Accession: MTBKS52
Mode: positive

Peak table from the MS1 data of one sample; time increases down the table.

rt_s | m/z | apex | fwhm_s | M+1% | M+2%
874 | 520.461 | 1.5e1 | 5 | - | -
874 | 271.086 | 4.7e1 | 11 | - | -
874 | 622.574 | 1.6e1 | 4 | - | -
875 | 100.014 | 2.1e1 | 7 | - | -
875 | 624.583 | 1.5e1 | 5 | - | -
875 | 604.528 | 1.4e1 | 5 | - | -
875 | 632.558 | 1.3e1 | 5 | - | -
875 | 156.993 | 1.3e1 | 7 | - | -
875 | 284.895 | 2.1e1 | 4 | - | -
875 | 578.517 | 1.4e1 | 3 | - | -
876 | 245.871 | 2.5e1 | 13 | - | -
876 | 641.073 | 2.2e1 | 7 | - | -
876 | 594.542 | 2.0e1 | 10 | - | -
876 | 678.635 | 1.3e1 | 5 | - | -
877 | 508.448 | 2.1e1 | 5 | - | -
877 | 580.537 | 1.9e1 | 5 | - | -
877 | 552.513 | 1.7e1 | 4 | - | -
877 | 270.582 | 2.2e1 | 6 | - | -
878 | 223.982 | 2.6e1 | 6 | - | -
878 | 352.304 | 2.3e1 | 3 | - | -
878 | 337.250 | 1.4e1 | 4 | - | -
879 | 483.237 | 3.5e1 | 10 | - | -
879 | 321.179 | 2.1e1 | 4 | - | -
879 | 1023.366 | 2.0e1 | 2 | - | -
879 | 524.478 | 1.8e1 | 5 | - | -
879 | 142.988 | 1.5e1 | 4 | - | -
879 | 101.513 | 1.4e1 | 6 | - | -
879 | 636.257 | 4.1e1 | 4 | - | -
879 | 485.259 | 3.7e1 | 8 | - | -
879 | 538.492 | 2.6e1 | 8 | - | -
879 | 284.903 | 2.4e1 | 3 | - | -
879 | 696.291 | 1.6e1 | 4 | - | -
879 | 650.605 | 1.1e1 | 4 | - | -
880 | 737.308 | 5.1e1 | 4 | - | -
880 | 271.089 | 3.6e1 | 4 | - | -
880 | 726.396 | 2.4e1 | 4 | - | -
880 | 368.601 | 2.4e1 | 2 | - | -
880 | 578.148 | 2.1e1 | 8 | - | -
880 | 588.198 | 1.9e1 | 3 | - | -
880 | 186.976 | 2.8e1 | 3 | - | -
880 | 145.957 | 2.6e1 | 3 | - | -
880 | 518.427 | 1.7e1 | 7 | - | -
880 | 383.167 | 1.1e1 | 7 | - | -
881 | 543.160 | 4.2e1 | 8 | - | -
881 | 965.442 | 2.1e1 | 5 | - | -
881 | 286.891 | 1.1e1 | 4 | - | -
881 | 731.372 | 5.8e1 | 4 | - | -
881 | 302.963 | 4.7e1 | 9 | - | -
881 | 608.555 | 2.3e1 | 10 | - | -
881 | 291.594 | 2.3e1 | 6 | - | -
881 | 662.610 | 1.7e1 | 4 | - | -
881 | 660.595 | 1.4e1 | 4 | - | -
882 | 548.474 | 2.4e1 | 3 | - | -
882 | 354.319 | 2.1e1 | 5 | - | -
882 | 537.160 | 1.5e1 | 3 | - | -
882 | 540.502 | 1.4e1 | 4 | - | -
882 | 115.967 | 2.8e1 | 7 | - | -
882 | 304.966 | 2.3e1 | 4 | - | -
882 | 337.257 | 1.6e1 | 6 | - | -
882 | 560.465 | 1.5e1 | 5 | - | -
882 | 682.087 | 1.3e1 | 6 | - | -
882 | 558.461 | 1.1e1 | 3 | - | -
883 | 529.358 | 2.3e1 | 5 | - | -
883 | 596.565 | 1.9e1 | 10 | - | -
883 | 182.961 | 3.8e1 | 13 | - | -
883 | 291.604 | 2.5e1 | 7 | - | -
883 | 588.498 | 1.7e1 | 5 | - | -
883 | 686.068 | 1.2e1 | 4 | - | -
884 | 967.455 | 3.0e1 | 8 | - | -
884 | 506.425 | 2.6e1 | 4 | - | -
884 | 142.986 | 1.7e1 | 3 | - | -
884 | 468.252 | 1.7e1 | 6 | - | -
884 | 638.594 | 1.4e1 | 4 | - | -
884 | 483.241 | 3.5e1 | 6 | - | -
884 | 594.563 | 2.1e1 | 4 | - | -
885 | 271.086 | 4.3e1 | 7 | - | -
885 | 582.172 | 2.3e1 | 8 | - | -
885 | 522.466 | 2.1e1 | 4 | - | -
885 | 591.515 | 1.8e1 | 5 | - | -
885 | 623.578 | 1.2e1 | 4 | - | -
885 | 731.383 | 3.6e1 | 5 | - | -
885 | 568.538 | 2.3e1 | 4 | - | -
885 | 482.431 | 2.1e1 | 4 | - | -
885 | 650.590 | 2.0e1 | 2 | - | -
886 | 433.207 | 1.6e1 | 4 | - | -
886 | 664.606 | 1.4e1 | 4 | - | -
886 | 620.559 | 2.6e1 | 3 | - | -
886 | 767.389 | 2.2e1 | 7 | - | -
886 | 571.437 | 2.0e1 | 5 | - | -
887 | 449.235 | 5.5e1 | 17 | 37 | -
887 | 243.879 | 5.4e1 | 3 | - | -
887 | 967.470 | 3.6e1 | 8 | - | -
887 | 552.492 | 2.6e1 | 5 | - | -
887 | 480.411 | 2.4e1 | 6 | - | -
887 | 142.992 | 2.3e1 | 5 | - | -
887 | 454.404 | 1.9e1 | 7 | - | -
887 | 101.514 | 1.6e1 | 6 | - | -
887 | 102.133 | 1.2e1 | 15 | - | -
887 | 354.317 | 2.6e1 | 4 | - | -
887 | 552.506 | 2.1e1 | 4 | - | -
887 | 376.301 | 1.5e1 | 5 | - | -
887 | 512.190 | 1.4e1 | 5 | - | -
888 | 590.520 | 2.6e1 | 8 | - | -
888 | 290.597 | 1.9e1 | 4 | - | -
888 | 595.550 | 1.3e1 | 3 | - | -
888 | 270.085 | 4.9e1 | 6 | - | -
888 | 632.551 | 2.1e1 | 4 | - | -
888 | 574.487 | 2.0e1 | 10 | - | -
888 | 989.454 | 1.6e1 | 12 | - | -
889 | 539.148 | 7.0e1 | 4 | - | -
889 | 508.451 | 2.5e1 | 5 | - | -
889 | 648.580 | 2.3e1 | 4 | - | -
889 | 639.090 | 2.2e1 | 8 | - | -
889 | 291.600 | 2.2e1 | 5 | - | -
889 | 969.471 | 1.8e1 | 7 | - | -
889 | 991.458 | 1.7e1 | 2 | - | -
889 | 512.475 | 1.6e1 | 5 | - | -
889 | 484.456 | 1.5e1 | 4 | - | -
889 | 256.906 | 1.1e1 | 5 | - | -
889 | 498.455 | 1.9e1 | 4 | - | -
889 | 685.082 | 1.5e1 | 6 | - | -
890 | 927.160 | 1.8e1 | 3 | - | -
890 | 315.265 | 1.4e1 | 8 | - | -
890 | 478.413 | 1.3e1 | 4 | - | -
890 | 245.872 | 2.8e1 | 4 | - | -
890 | 223.982 | 2.5e1 | 7 | - | -
890 | 510.471 | 2.4e1 | 5 | - | -
890 | 506.438 | 2.2e1 | 4 | - | -
890 | 596.554 | 1.9e1 | 6 | - | -
891 | 546.459 | 2.3e1 | 11 | - | -
891 | 567.516 | 1.9e1 | 5 | - | -
891 | 117.965 | 1.5e1 | 4 | - | -
891 | 580.536 | 2.8e1 | 5 | - | -
891 | 532.455 | 2.3e1 | 5 | - | -
891 | 468.424 | 1.9e1 | 3 | - | -
891 | 688.610 | 1.3e1 | 8 | - | -
891 | 593.540 | 1.3e1 | 4 | - | -
891 | 698.603 | 1.1e1 | 5 | - | -
892 | 508.241 | 5.8e1 | 10 | - | -
892 | 536.476 | 2.9e1 | 6 | - | -
892 | 607.552 | 1.3e1 | 8 | - | -
892 | 563.518 | 1.1e1 | 4 | - | -
893 | 608.560 | 2.9e1 | 5 | - | -
893 | 582.550 | 2.3e1 | 10 | - | -
893 | 688.073 | 1.4e1 | 5 | - | -
893 | 578.519 | 3.2e1 | 9 | - | -
893 | 604.530 | 3.2e1 | 8 | - | -
893 | 508.447 | 3.1e1 | 10 | - | -
893 | 538.493 | 3.0e1 | 4 | - | -
893 | 530.435 | 1.7e1 | 3 | - | -
894 | 522.459 | 3.5e1 | 4 | - | -
894 | 623.579 | 2.0e1 | 5 | - | -
894 | 600.509 | 1.9e1 | 7 | - | -
894 | 100.965 | 1.6e1 | 4 | - | -
894 | 470.422 | 1.3e1 | 3 | - | -
894 | 523.470 | 1.2e1 | 5 | - | -
895 | 636.594 | 3.1e1 | 8 | - | -
895 | 547.463 | 1.6e1 | 7 | - | -
895 | 145.959 | 4.0e1 | 5 | - | -
895 | 482.435 | 3.0e1 | 12 | - | -
895 | 524.481 | 2.8e1 | 7 | - | -
895 | 646.570 | 2.1e1 | 8 | - | -
895 | 241.875 | 1.6e1 | 5 | - | -
896 | 245.874 | 3.5e1 | 5 | - | -
896 | 304.959 | 2.8e1 | 4 | - | -
896 | 144.986 | 2.7e1 | 3 | - | -
896 | 241.882 | 1.7e1 | 7 | - | -
896 | 284.904 | 3.4e1 | 6 | - | -
896 | 596.564 | 2.4e1 | 4 | - | -
896 | 568.529 | 2.4e1 | 6 | - | -
896 | 650.598 | 1.6e1 | 5 | - | -
896 | 672.602 | 1.4e1 | 5 | - | -
897 | 467.248 | 7.1e1 | 10 | - | -
897 | 550.493 | 3.7e1 | 6 | - | -
897 | 496.449 | 3.5e1 | 6 | - | -
897 | 664.628 | 1.7e1 | 5 | - | -
897 | 113.521 | 1.4e1 | 5 | - | -
897 | 302.963 | 6.9e1 | 11 | - | -
897 | 336.308 | 4.6e1 | 3 | - | -
897 | 560.470 | 2.8e1 | 5 | - | -
897 | 101.014 | 2.1e1 | 3 | - | -
898 | 141.985 | 7.1e1 | 5 | - | -
898 | 574.486 | 2.6e1 | 3 | - | -
898 | 554.534 | 1.7e1 | 5 | - | -
898 | 603.369 | 1.2e1 | 4 | - | -
898 | 508.442 | 4.1e1 | 3 | - | -
898 | 144.983 | 3.2e1 | 3 | - | -
898 | 641.078 | 3.0e1 | 10 | - | -
898 | 606.546 | 3.0e1 | 3 | - | -
898 | 590.514 | 2.9e1 | 8 | - | -
898 | 682.093 | 2.1e1 | 4 | - | -
898 | 709.063 | 1.7e1 | 3 | - | -
898 | 647.368 | 1.6e1 | 5 | - | -
898 | 551.487 | 1.4e1 | 5 | - | -
899 | 338.151 | 3.8e1 | 4 | - | -
899 | 579.521 | 2.1e1 | 4 | - | -
899 | 595.558 | 1.7e1 | 4 | - | -
899 | 125.974 | 1.2e1 | 8 | - | -
899 | 263.231 | 4.5e1 | 4 | - | -
899 | 644.560 | 2.2e1 | 9 | - | -
899 | 544.174 | 2.1e1 | 4 | - | -
899 | 244.874 | 2.0e1 | 6 | - | -
899 | 535.464 | 1.9e1 | 3 | - | -
899 | 542.522 | 1.7e1 | 4 | - | -
899 | 504.442 | 1.7e1 | 3 | - | -
899 | 338.320 | 1.5e1 | 6 | - | -
899 | 182.184 | 1.1e1 | 5 | - | -
900 | 634.574 | 3.2e1 | 4 | - | -
900 | 660.579 | 2.1e1 | 8 | - | -
900 | 586.486 | 1.8e1 | 4 | - | -
900 | 466.241 | 1.4e1 | 4 | - | -
900 | 282.266 | 4.7e1 | 11 | - | -
900 | 594.557 | 3.7e1 | 5 | - | -
900 | 512.482 | 2.9e1 | 7 | - | -
900 | 620.557 | 2.5e1 | 4 | - | -
900 | 291.603 | 2.2e1 | 10 | - | -
900 | 286.890 | 1.9e1 | 6 | - | -
900 | 549.480 | 1.4e1 | 4 | - | -
901 | 286.894 | 1.8e1 | 5 | - | -
901 | 1013.438 | 1.7e1 | 7 | - | -
901 | 539.506 | 1.7e1 | 5 | - | -
901 | 970.485 | 1.6e1 | 6 | - | -
901 | 399.365 | 1.5e1 | 4 | - | -
901 | 658.583 | 2.0e1 | 8 | - | -
902 | 314.260 | 7.4e1 | 7 | - | -
902 | 485.255 | 6.5e1 | 16 | - | -
902 | 552.512 | 3.9e1 | 6 | - | -
902 | 492.420 | 2.5e1 | 25 | - | -
902 | 635.590 | 1.9e1 | 4 | - | -
902 | 244.881 | 1.5e1 | 4 | - | -
902 | 302.965 | 5.9e1 | 8 | - | -
902 | 991.459 | 3.7e1 | 22 | - | -
902 | 602.520 | 2.1e1 | 5 | - | -
902 | 468.423 | 2.0e1 | 2 | - | -
902 | 621.556 | 2.0e1 | 7 | - | -
902 | 337.324 | 1.2e1 | 5 | - | -
903 | 542.172 | 4.6e1 | 11 | - | -
903 | 223.980 | 4.2e1 | 7 | - | -
903 | 564.508 | 4.1e1 | 5 | - | -
903 | 656.562 | 2.1e1 | 7 | - | -
903 | 131.533 | 1.1e1 | 5 | - | -
903 | 284.901 | 3.6e1 | 7 | - | -
903 | 304.957 | 2.9e1 | 8 | - | -
903 | 634.576 | 2.7e1 | 3 | - | -
903 | 638.602 | 2.6e1 | 11 | - | -
903 | 113.970 | 2.1e1 | 6 | - | -
903 | 156.992 | 1.7e1 | 4 | - | -
904 | 548.477 | 3.5e1 | 9 | - | -
904 | 582.542 | 2.8e1 | 3 | - | -
904 | 518.440 | 2.8e1 | 7 | - | -
904 | 117.964 | 2.6e1 | 18 | - | -
904 | 735.415 | 1.9e1 | 3 | - | -
904 | 315.263 | 1.2e1 | 6 | - | -
904 | 604.371 | 1.1e1 | 4 | - | -
904 | 543.163 | 6.9e1 | 20 | 29 | -
904 | 604.542 | 2.8e1 | 5 | - | -
904 | 648.583 | 2.8e1 | 7 | - | -
904 | 690.631 | 2.2e1 | 3 | - | -
904 | 667.610 | 1.1e1 | 3 | - | -
905 | 496.447 | 4.1e1 | 6 | - | -
905 | 540.503 | 3.8e1 | 10 | - | -
905 | 641.087 | 2.6e1 | 4 | - | -
905 | 538.157 | 1.9e1 | 6 | - | -
905 | 704.625 | 1.6e1 | 5 | - | -
905 | 182.960 | 6.1e1 | 5 | - | -
905 | 165.990 | 4.2e1 | 9 | - | -
905 | 687.080 | 2.6e1 | 11 | - | -
905 | 664.617 | 2.5e1 | 5 | - | -
905 | 100.962 | 2.2e1 | 7 | - | -
905 | 1013.425 | 1.8e1 | 8 | - | -
905 | 637.590 | 1.5e1 | 3 | - | -
906 | 498.470 | 2.5e1 | 6 | - | -
906 | 509.448 | 2.2e1 | 6 | - | -
906 | 465.228 | 2.2e1 | 7 | - | -
906 | 369.255 | 1.4e1 | 5 | - | -
906 | 562.490 | 3.9e1 | 6 | - | -
906 | 606.548 | 3.4e1 | 6 | - | -
906 | 156.989 | 2.7e1 | 17 | - | -
906 | 652.620 | 1.9e1 | 5 | - | -
906 | 595.553 | 1.8e1 | 6 | - | -
906 | 605.535 | 1.8e1 | 3 | - | -
906 | 102.510 | 1.4e1 | 16 | - | -
906 | 700.603 | 1.3e1 | 4 | - | -
907 | 552.506 | 4.3e1 | 4 | 52 | -
907 | 622.574 | 4.1e1 | 5 | - | -
907 | 223.984 | 3.9e1 | 3 | - | -
907 | 689.616 | 1.5e1 | 4 | - | -
907 | 582.555 | 3.0e1 | 3 | - | -
907 | 630.544 | 2.6e1 | 12 | - | -
907 | 598.574 | 1.6e1 | 4 | - | -
907 | 706.675 | 1.5e1 | 6 | - | -
908 | 506.442 | 3.0e1 | 5 | - | -
908 | 486.251 | 1.8e1 | 3 | - | -
908 | 291.606 | 1.8e1 | 5 | - | -
908 | 575.491 | 1.6e1 | 4 | - | -
908 | 124.968 | 1.6e1 | 6 | - | -
908 | 516.421 | 1.2e1 | 5 | - | -
908 | 594.542 | 3.8e1 | 6 | - | -
908 | 568.532 | 3.2e1 | 3 | - | -
908 | 662.592 | 2.7e1 | 9 | - | -
909 | 314.262 | 6.8e1 | 7 | - | -
909 | 186.977 | 6.4e1 | 30 | - | -
909 | 467.247 | 6.4e1 | 4 | - | -
909 | 144.983 | 5.8e1 | 7 | - | -
909 | 100.016 | 5.7e1 | 40 | - | -
909 | 564.495 | 4.6e1 | 7 | - | -
909 | 604.528 | 3.5e1 | 7 | - | -
909 | 621.560 | 2.7e1 | 3 | - | -
909 | 544.158 | 1.8e1 | 5 | - | -
909 | 167.983 | 1.5e1 | 5 | - | -
909 | 137.971 | 1.3e1 | 6 | - | -
909 | 510.233 | 1.3e1 | 6 | - | -
909 | 520.454 | 4.1e1 | 22 | - | -
909 | 634.568 | 4.0e1 | 9 | - | -
909 | 624.585 | 3.1e1 | 4 | - | -
909 | 559.338 | 2.6e1 | 4 | - | -
909 | 525.481 | 1.8e1 | 7 | - | -
909 | 665.613 | 1.4e1 | 4 | - | -
909 | 570.572 | 1.2e1 | 4 | - | -
909 | 642.093 | 1.1e1 | 4 | - | -
910 | 145.958 | 5.0e1 | 6 | - | -
910 | 765.418 | 2.1e1 | 8 | - | -
910 | 447.228 | 1.3e1 | 5 | - | -
910 | 573.467 | 1.2e1 | 5 | - | -
910 | 142.990 | 5.3e1 | 17 | - | -
910 | 582.543 | 3.4e1 | 3 | - | -
910 | 521.443 | 2.0e1 | 7 | - | -
910 | 113.521 | 1.7e1 | 5 | - | -
910 | 239.225 | 1.7e1 | 4 | - | -
911 | 641.075 | 2.9e1 | 10 | - | -
911 | 551.495 | 2.5e1 | 9 | - | -
911 | 579.520 | 2.5e1 | 17 | - | -
911 | 514.481 | 1.7e1 | 3 | - | -
911 | 125.978 | 1.2e1 | 9 | - | -
911 | 481.417 | 1.1e1 | 5 | - | -
911 | 485.260 | 5.0e1 | 5 | - | -
911 | 538.486 | 4.8e1 | 4 | - | -
911 | 594.553 | 4.3e1 | 5 | - | -
911 | 650.614 | 3.1e1 | 8 | - | -
911 | 510.360 | 2.6e1 | 4 | - | -
911 | 609.558 | 2.3e1 | 5 | - | -
911 | 682.119 | 1.8e1 | 3 | - | -
911 | 542.505 | 1.8e1 | 4 | - | -
911 | 101.971 | 1.5e1 | 7 | - | -
911 | 456.430 | 1.3e1 | 9 | - | -
912 | 515.323 | 6.3e1 | 5 | - | -
912 | 534.465 | 3.9e1 | 7 | - | -
912 | 284.902 | 3.5e1 | 3 | - | -
912 | 506.435 | 3.4e1 | 4 | - | -
912 | 593.547 | 2.9e1 | 4 | - | -
912 | 110.022 | 2.6e1 | 34 | - | -
912 | 612.602 | 1.6e1 | 4 | - | -
912 | 689.606 | 1.2e1 | 5 | - | -
912 | 101.076 | 6.1e1 | 18 | - | -
912 | 550.489 | 5.0e1 | 12 | - | -
912 | 566.522 | 5.0e1 | 10 | 51 | -
912 | 524.478 | 4.8e1 | 11 | - | -
912 | 608.565 | 3.9e1 | 5 | - | -
912 | 518.438 | 2.6e1 | 5 | - | -
912 | 600.513 | 1.5e1 | 4 | - | -
912 | 651.630 | 1.4e1 | 5 | - | -
913 | 609.149 | 1.9e1 | 5 | - | -
913 | 291.599 | 1.2e1 | 5 | - | -
913 | 486.460 | 1.1e1 | 4 | - | -
913 | 604.538 | 5.2e1 | 5 | - | -
913 | 512.479 | 4.3e1 | 8 | - | -
913 | 560.474 | 3.2e1 | 5 | - | -
913 | 661.578 | 1.7e1 | 9 | - | -
913 | 626.603 | 1.4e1 | 4 | - | -
913 | 468.425 | 1.2e1 | 4 | - | -
914 | 548.466 | 4.3e1 | 4 | - | -
914 | 648.581 | 3.9e1 | 8 | - | -
914 | 115.969 | 5.8e1 | 30 | - | -
914 | 606.549 | 5.6e1 | 7 | - | -
914 | 114.018 | 3.1e1 | 34 | - | -
914 | 551.485 | 3.0e1 | 3 | - | -
914 | 623.567 | 2.0e1 | 6 | - | -
914 | 673.589 | 1.4e1 | 4 | - | -
914 | 495.441 | 1.3e1 | 7 | - | -
914 | 494.785 | 1.2e1 | 3 | - | -
915 | 182.962 | 6.5e1 | 13 | - | -
915 | 223.982 | 4.7e1 | 11 | - | -
915 | 508.441 | 3.6e1 | 3 | - | -
915 | 624.577 | 3.2e1 | 5 | - | -
915 | 616.539 | 2.9e1 | 5 | - | -
915 | 639.118 | 1.2e1 | 4 | - | -
915 | 538.498 | 4.9e1 | 3 | - | -
915 | 101.511 | 3.9e1 | 27 | - | -
915 | 558.455 | 2.4e1 | 4 | - | -
915 | 598.591 | 1.9e1 | 4 | - | -
915 | 137.965 | 1.3e1 | 8 | - | -
915 | 712.619 | 1.1e1 | 6 | - | -
916 | 145.957 | 5.7e1 | 19 | - | -
916 | 620.563 | 5.2e1 | 10 | - | -
916 | 592.535 | 4.9e1 | 14 | - | -
916 | 568.543 | 4.3e1 | 4 | - | -
916 | 101.013 | 3.6e1 | 26 | - | -
916 | 648.596 | 3.6e1 | 12 | - | -
916 | 602.516 | 3.5e1 | 11 | - | -
916 | 650.607 | 2.9e1 | 8 | - | -
